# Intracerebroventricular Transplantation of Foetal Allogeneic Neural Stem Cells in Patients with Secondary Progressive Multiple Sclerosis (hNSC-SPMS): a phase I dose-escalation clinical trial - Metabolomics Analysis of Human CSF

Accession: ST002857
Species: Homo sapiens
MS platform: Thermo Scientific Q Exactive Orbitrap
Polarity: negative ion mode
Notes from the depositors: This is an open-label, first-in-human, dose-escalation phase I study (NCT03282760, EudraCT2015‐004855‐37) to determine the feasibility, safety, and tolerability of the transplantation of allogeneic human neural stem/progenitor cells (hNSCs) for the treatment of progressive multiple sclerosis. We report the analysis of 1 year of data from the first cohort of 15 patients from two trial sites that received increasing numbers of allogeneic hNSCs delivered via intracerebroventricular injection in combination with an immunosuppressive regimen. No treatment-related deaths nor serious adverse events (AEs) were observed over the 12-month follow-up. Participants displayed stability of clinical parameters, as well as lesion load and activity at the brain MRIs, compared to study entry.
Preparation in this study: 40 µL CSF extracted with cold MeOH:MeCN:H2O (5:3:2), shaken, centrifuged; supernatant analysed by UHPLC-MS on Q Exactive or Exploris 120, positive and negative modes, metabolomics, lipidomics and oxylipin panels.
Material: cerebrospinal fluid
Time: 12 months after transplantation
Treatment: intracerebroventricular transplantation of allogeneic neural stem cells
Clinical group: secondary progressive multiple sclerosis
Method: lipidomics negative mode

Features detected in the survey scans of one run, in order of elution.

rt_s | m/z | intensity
131 | 511.007 | 1.9e4
131 | 272.151 | 1.3e4
131 | 637.035 | 3.5e4
131 | 308.162 | 1.3e4
131 | 307.194 | 1.2e4
132 | 165.263 | 4.5e4
132 | 253.075 | 2.0e4
132 | 199.108 | 1.9e4
133 | 168.066 | 2.8e4
133 | 519.104 | 2.0e4
133 | 261.042 | 7.5e4
133 | 221.049 | 7.1e4
133 | 501.069 | 5.7e4
133 | 526.090 | 5.5e4
133 | 243.035 | 5.4e4
133 | 506.052 | 5.3e4
133 | 355.001 | 5.2e4
133 | 211.046 | 4.6e4
133 | 388.061 | 4.2e4
133 | 225.377 | 4.0e4
133 | 203.029 | 3.9e4
133 | 168.019 | 2.5e4
133 | 192.980 | 2.0e4
133 | 168.002 | 1.8e4
134 | 432.033 | 1.1e5
134 | 223.120 | 9.7e4
134 | 463.095 | 8.1e4
134 | 321.063 | 7.4e4
134 | 335.569 | 7.0e4
134 | 223.677 | 6.7e4
134 | 355.999 | 5.7e4
134 | 377.039 | 5.2e4
134 | 242.221 | 4.6e4
134 | 465.093 | 4.4e4
134 | 224.673 | 4.2e4
134 | 250.156 | 3.6e4
134 | 503.068 | 3.4e4
134 | 506.015 | 2.6e4
134 | 242.140 | 2.5e4
134 | 174.066 | 2.4e4
134 | 281.187 | 2.3e4
134 | 164.071 | 2.1e4
134 | 595.101 | 7.6e4
134 | 500.073 | 4.1e4
134 | 299.051 | 4.1e4
134 | 531.046 | 3.9e4
134 | 284.162 | 3.8e4
134 | 524.081 | 3.6e4
134 | 284.974 | 3.5e4
134 | 281.249 | 2.3e4
135 | 303.003 | 4.0e4
135 | 433.102 | 3.8e4
135 | 302.023 | 3.2e4
135 | 428.338 | 3.0e4
135 | 299.259 | 7.1e4
135 | 202.029 | 5.4e4
135 | 434.320 | 5.2e4
135 | 508.121 | 5.1e4
135 | 376.024 | 3.1e4
135 | 215.009 | 2.9e4
135 | 265.156 | 2.0e4
136 | 277.184 | 4.3e4
136 | 283.994 | 3.6e4
136 | 603.056 | 3.2e4
136 | 204.026 | 2.4e4
136 | 374.100 | 4.6e4
136 | 216.124 | 2.3e4
137 | 298.247 | 2.9e4
137 | 524.112 | 2.6e4
137 | 164.980 | 2.4e4
137 | 157.061 | 1.8e4
137 | 147.055 | 1.7e4
137 | 213.185 | 9.6e4
137 | 391.020 | 6.9e4
137 | 432.305 | 5.9e4
137 | 448.119 | 3.0e4
137 | 635.037 | 2.3e4
137 | 239.446 | 8.5e4
137 | 164.821 | 6.0e4
137 | 238.677 | 3.4e4
137 | 345.033 | 3.4e4
137 | 179.056 | 3.4e4
137 | 221.154 | 3.0e4
137 | 156.102 | 1.7e4
137 | 168.066 | 1.6e4
138 | 493.069 | 5.8e4
138 | 168.019 | 2.5e4
138 | 501.088 | 2.3e4
138 | 195.014 | 2.9e4
138 | 127.086 | 2.1e4
139 | 247.044 | 1.1e5
139 | 193.035 | 8.0e4
139 | 225.061 | 7.5e4
139 | 470.088 | 6.4e4
139 | 425.070 | 5.6e4
139 | 147.029 | 5.1e4
139 | 151.987 | 3.2e4
139 | 205.097 | 2.9e4
139 | 267.171 | 2.7e4
139 | 201.061 | 2.4e4
139 | 194.093 | 2.2e4
139 | 237.044 | 1.9e4
139 | 152.082 | 1.8e4
139 | 152.967 | 8.1e4
139 | 247.031 | 7.8e4
139 | 169.034 | 6.6e4
139 | 207.087 | 5.2e4
139 | 153.002 | 3.7e4
139 | 280.982 | 3.7e4
139 | 213.025 | 3.3e4
139 | 281.980 | 3.0e4
139 | 473.283 | 2.9e4
139 | 407.266 | 2.8e4
139 | 239.140 | 2.7e4
139 | 244.155 | 2.4e4
139 | 235.145 | 1.9e4
140 | 133.985 | 5.1e4
140 | 179.019 | 5.0e4
140 | 234.125 | 2.3e4
140 | 173.071 | 2.2e4
140 | 333.138 | 6.1e4
140 | 203.029 | 4.4e4
140 | 508.031 | 3.8e4
140 | 282.977 | 3.5e4
140 | 453.092 | 2.9e4
140 | 197.093 | 2.8e4
140 | 152.985 | 2.1e4
140 | 327.094 | 1.8e4
141 | 524.081 | 1.1e5
141 | 429.046 | 1.1e5
141 | 388.286 | 9.6e4
141 | 244.997 | 8.7e4
141 | 471.066 | 8.3e4
141 | 418.958 | 7.8e4
141 | 359.047 | 7.7e4
141 | 457.064 | 7.6e4
141 | 490.998 | 6.9e4
141 | 287.045 | 6.8e4
141 | 148.821 | 5.3e4
141 | 283.995 | 5.1e4
141 | 506.015 | 5.1e4
141 | 154.946 | 5.0e4
141 | 473.109 | 5.0e4
141 | 517.030 | 4.4e4
141 | 472.066 | 4.4e4
141 | 507.014 | 4.2e4
141 | 463.328 | 4.2e4
141 | 345.032 | 4.0e4
141 | 582.105 | 3.7e4
141 | 594.123 | 3.6e4
141 | 199.133 | 3.5e4
141 | 505.018 | 3.5e4
141 | 431.087 | 2.8e4
141 | 227.986 | 2.3e4
141 | 232.924 | 1.1e5
141 | 208.976 | 7.9e4
141 | 390.879 | 7.0e4
141 | 493.124 | 7.0e4
141 | 579.069 | 7.0e4
141 | 479.108 | 6.8e4
141 | 507.139 | 6.6e4
141 | 488.108 | 6.6e4
141 | 274.972 | 6.0e4
141 | 477.092 | 3.9e4
141 | 565.018 | 3.5e4
142 | 604.087 | 7.2e4
142 | 623.126 | 5.7e4
142 | 397.245 | 4.7e4
142 | 282.986 | 3.6e4
142 | 329.021 | 2.1e4
143 | 228.160 | 7.0e4
143 | 286.166 | 4.3e4
143 | 174.992 | 2.2e4
143 | 655.421 | 7.9e4
143 | 313.042 | 4.8e4
143 | 523.135 | 4.7e4
143 | 168.102 | 4.2e4
143 | 180.102 | 3.8e4
143 | 284.162 | 3.2e4
143 | 421.048 | 2.8e4
144 | 371.120 | 5.3e4
144 | 219.113 | 2.8e4
144 | 167.090 | 2.4e4
144 | 156.102 | 2.0e4
145 | 473.283 | 1.1e5
145 | 185.154 | 6.5e4
145 | 172.097 | 2.4e4
146 | 222.932 | 9.9e4
146 | 243.060 | 8.6e4
146 | 224.672 | 8.0e4
146 | 159.945 | 7.1e4
146 | 225.757 | 5.8e4
146 | 239.163 | 5.7e4
146 | 430.017 | 5.4e4
146 | 525.041 | 5.3e4
146 | 179.904 | 4.8e4
146 | 238.957 | 4.8e4
146 | 430.686 | 4.7e4
146 | 297.580 | 4.6e4
146 | 429.019 | 4.6e4
146 | 179.082 | 4.5e4
146 | 467.286 | 3.9e4
146 | 227.165 | 3.6e4
146 | 655.068 | 3.3e4
146 | 173.024 | 3.1e4
146 | 147.055 | 1.6e4
146 | 664.055 | 7.2e4
146 | 573.090 | 3.9e4
146 | 208.108 | 3.2e4
147 | 135.047 | 1.1e5
147 | 683.092 | 9.0e4
147 | 242.038 | 8.3e4
147 | 148.076 | 7.4e4
147 | 663.056 | 7.3e4
147 | 190.098 | 6.7e4
147 | 212.129 | 5.6e4
147 | 301.041 | 5.1e4
147 | 186.113 | 4.5e4
147 | 759.043 | 4.0e4
147 | 170.081 | 4.0e4
147 | 341.074 | 3.3e4
147 | 199.133 | 2.5e4
147 | 125.071 | 1.8e4
148 | 554.346 | 1.0e5
148 | 261.042 | 8.4e4
148 | 305.198 | 6.7e4
148 | 391.019 | 6.0e4
148 | 639.033 | 5.0e4
148 | 211.145 | 4.5e4
148 | 527.020 | 4.4e4
148 | 316.058 | 3.7e4
148 | 143.107 | 1.8e4
148 | 223.145 | 8.9e4
148 | 157.061 | 2.8e4
148 | 130.040 | 2.5e4
149 | 154.086 | 9.4e4
149 | 182.082 | 5.3e4
149 | 239.140 | 3.4e4
149 | 455.049 | 2.7e4
149 | 259.119 | 5.2e4
149 | 434.012 | 4.2e4
149 | 526.091 | 4.0e4
149 | 555.350 | 3.9e4
149 | 596.102 | 3.8e4
149 | 198.113 | 3.6e4
149 | 197.129 | 3.6e4
149 | 236.977 | 3.4e4
149 | 321.062 | 8.7e4
149 | 451.023 | 6.2e4
149 | 390.312 | 4.3e4
149 | 203.029 | 3.9e4
149 | 236.140 | 3.1e4
150 | 614.076 | 5.8e4
150 | 242.221 | 5.0e4
150 | 327.094 | 4.4e4
150 | 526.059 | 4.3e4
150 | 286.167 | 3.2e4
150 | 179.056 | 5.6e4
150 | 436.206 | 5.3e4
150 | 157.086 | 4.6e4
150 | 356.996 | 3.9e4
150 | 152.071 | 3.4e4
150 | 138.055 | 2.0e4
151 | 748.145 | 6.2e4
151 | 568.090 | 4.5e4
151 | 433.103 | 2.4e4
151 | 132.044 | 1.9e4
151 | 164.071 | 1.9e4
152 | 407.086 | 1.0e5
152 | 369.301 | 5.5e4
153 | 432.123 | 9.0e4
153 | 511.117 | 8.6e4
153 | 226.987 | 7.8e4
153 | 358.993 | 7.1e4
154 | 137.071 | 9.6e4
154 | 500.074 | 8.9e4
154 | 460.844 | 8.0e4
154 | 450.061 | 6.9e4
154 | 355.001 | 5.2e4
154 | 141.066 | 5.2e4
155 | 849.221 | 8.5e4
155 | 501.069 | 8.2e4
155 | 281.016 | 8.1e4
155 | 171.102 | 5.6e4
156 | 165.261 | 1.1e5
156 | 149.198 | 8.6e4
156 | 224.676 | 7.1e4
156 | 377.039 | 6.9e4
156 | 148.819 | 3.7e4
157 | 365.267 | 1.1e5
157 | 649.128 | 9.4e4
157 | 909.187 | 9.1e4
157 | 227.004 | 8.9e4
157 | 271.013 | 8.2e4
157 | 436.206 | 7.1e4
157 | 126.904 | 2.6e4
157 | 302.006 | 7.1e4
157 | 658.157 | 6.2e4
157 | 305.197 | 6.0e4
158 | 193.098 | 4.3e4
158 | 195.113 | 5.3e4
159 | 507.031 | 1.1e5
159 | 432.123 | 6.9e4
159 | 493.069 | 7.2e4
159 | 157.097 | 7.2e4
159 | 551.148 | 6.1e4
159 | 168.102 | 4.4e4
160 | 316.057 | 6.9e4
160 | 526.133 | 5.5e4
160 | 531.046 | 1.1e5
160 | 207.113 | 5.1e4
160 | 157.061 | 3.6e4
161 | 699.076 | 9.4e4
161 | 700.078 | 6.9e4
161 | 149.071 | 5.3e4
161 | 433.121 | 5.4e4
162 | 407.265 | 8.7e4
162 | 137.026 | 4.0e4
162 | 151.087 | 3.4e4
163 | 306.961 | 1.0e5
163 | 305.964 | 9.9e4
163 | 463.329 | 6.3e4
164 | 1000.256 | 8.4e4
164 | 585.099 | 7.6e4
164 | 567.089 | 7.5e4
164 | 371.121 | 7.0e4
164 | 212.129 | 5.3e4
165 | 359.012 | 1.1e5
165 | 615.130 | 1.0e5
165 | 223.676 | 9.3e4
165 | 179.904 | 8.5e4
165 | 297.581 | 7.9e4
165 | 224.671 | 7.6e4
165 | 390.312 | 7.5e4
165 | 159.975 | 6.9e4
165 | 312.498 | 5.7e4
165 | 296.511 | 5.0e4
166 | 372.051 | 1.0e5
166 | 430.017 | 7.3e4
166 | 313.657 | 6.7e4
166 | 213.149 | 6.1e4
166 | 224.676 | 4.6e4
167 | 418.960 | 9.0e4
167 | 312.505 | 4.2e4
168 | 391.019 | 6.1e4
168 | 755.132 | 1.1e5
168 | 657.158 | 1.0e5
169 | 551.147 | 1.1e5
169 | 647.131 | 9.0e4
169 | 613.076 | 1.1e5
169 | 390.313 | 9.1e4
169 | 749.147 | 8.5e4
169 | 451.024 | 6.6e4
170 | 179.056 | 1.0e5
170 | 721.128 | 1.0e5
170 | 507.049 | 6.1e4
171 | 436.206 | 9.8e4
171 | 475.131 | 8.6e4
171 | 1078.253 | 6.5e4
171 | 537.098 | 8.5e4
172 | 415.307 | 7.4e4
172 | 526.109 | 7.0e4
172 | 242.176 | 9.0e4
172 | 163.087 | 6.0e4
173 | 375.024 | 8.9e4
173 | 226.987 | 7.7e4
173 | 157.061 | 5.0e4
173 | 925.334 | 1.1e5
173 | 530.137 | 1.0e5
173 | 157.122 | 9.7e4
173 | 284.991 | 6.7e4
174 | 1071.277 | 8.2e4
174 | 167.043 | 8.0e4
174 | 212.129 | 6.1e4
175 | 395.068 | 8.7e4
175 | 168.040 | 5.9e4
175 | 1117.210 | 9.7e4
175 | 226.028 | 9.5e4
175 | 526.135 | 8.9e4
175 | 148.076 | 7.8e4
175 | 143.045 | 5.6e4
176 | 1115.209 | 5.9e4
177 | 338.991 | 5.5e4
177 | 243.053 | 4.0e4
177 | 151.013 | 6.4e4
177 | 349.008 | 4.0e4
177 | 734.065 | 8.3e4
177 | 822.166 | 6.1e4
177 | 179.056 | 4.9e4
177 | 180.102 | 4.4e4
177 | 197.129 | 3.3e4
178 | 659.027 | 9.3e4
178 | 660.027 | 6.5e4
178 | 223.145 | 6.2e4
178 | 613.075 | 5.6e4
178 | 661.024 | 4.5e4
179 | 154.086 | 7.6e4
179 | 269.151 | 5.7e4
179 | 236.140 | 3.0e4
179 | 339.327 | 6.3e4
